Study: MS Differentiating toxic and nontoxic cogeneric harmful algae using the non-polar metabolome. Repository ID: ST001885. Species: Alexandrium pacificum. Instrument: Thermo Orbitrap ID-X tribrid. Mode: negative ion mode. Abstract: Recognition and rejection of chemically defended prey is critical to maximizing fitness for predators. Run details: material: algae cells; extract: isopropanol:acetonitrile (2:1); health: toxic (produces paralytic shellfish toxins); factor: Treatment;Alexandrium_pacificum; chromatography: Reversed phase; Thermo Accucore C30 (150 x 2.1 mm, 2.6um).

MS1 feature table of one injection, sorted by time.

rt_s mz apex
201 721.635 2.4e5
201 741.471 2.3e5
201 738.598 2.2e5
201 807.636 2.1e5
201 536.478 2.0e5
201 733.599 1.8e5
201 805.657 1.8e5
201 777.662 1.6e5
201 765.404 1.6e5
201 720.623 1.4e5
201 665.609 1.4e5
201 646.490 1.1e6
201 890.600 3.3e5
201 809.651 1.4e5
202 955.564 6.1e5
202 815.499 5.9e5
202 821.553 5.1e5
202 1007.595 1.4e5
202 715.500 1.4e5
202 819.538 7.3e5
202 874.605 1.8e5
202 1095.633 1.5e5
203 984.839 5.4e5
203 493.463 3.7e5
203 643.479 3.1e5
203 755.487 2.1e5
203 858.574 1.8e5
203 855.488 1.7e5
203 369.337 1.4e5
203 918.610 8.5e5
203 591.535 2.8e5
203 675.484 2.8e5
203 981.580 2.4e5
203 993.663 2.4e5
203 693.494 2.3e5
204 621.546 8.4e5
204 827.786 3.9e5
204 525.454 2.8e5
204 676.479 1.6e5
204 623.435 1.6e5
204 676.448 1.5e5
204 723.541 1.4e5
204 555.383 1.1e6
204 651.484 6.5e5
204 773.500 5.8e5
204 652.479 4.8e5
204 686.477 4.5e5
204 619.530 4.0e5
204 693.604 3.9e5
204 159.975 3.4e5
204 458.397 3.3e5
204 949.535 3.3e5
204 509.395 2.8e5
204 609.473 2.7e5
204 505.464 2.5e5
204 589.520 2.3e5
204 439.416 2.3e5
204 425.400 2.0e5
204 779.641 1.9e5
204 341.004 1.5e5
204 688.473 1.5e5
204 764.649 1.4e5
205 467.411 1.1e6
205 1010.854 5.2e5
205 683.419 3.6e5
205 842.579 3.6e5
205 791.543 3.6e5
205 689.463 3.6e5
205 878.600 3.3e5
205 805.559 2.8e5
205 707.619 2.1e5
205 871.519 1.7e5
205 833.808 1.7e5
205 567.535 1.5e5
206 1283.701 9.2e5
206 861.585 4.8e5
206 583.413 2.3e5
206 692.592 1.6e5
206 845.554 1.6e5
206 602.446 5.8e5
206 744.482 5.2e5
206 437.400 4.5e5
206 509.495 4.2e5
206 680.430 3.6e5
206 813.516 3.5e5
206 664.516 3.2e5
206 903.887 2.7e5
206 170.833 2.6e5
206 933.502 2.5e5
206 510.498 2.4e5
206 635.489 1.8e5
206 672.488 1.8e5
206 769.562 1.6e5
206 780.490 1.6e5
206 526.457 1.5e5
207 743.487 6.0e5
207 818.579 5.4e5
207 299.099 3.5e5
207 627.484 3.2e5
207 438.404 2.2e5
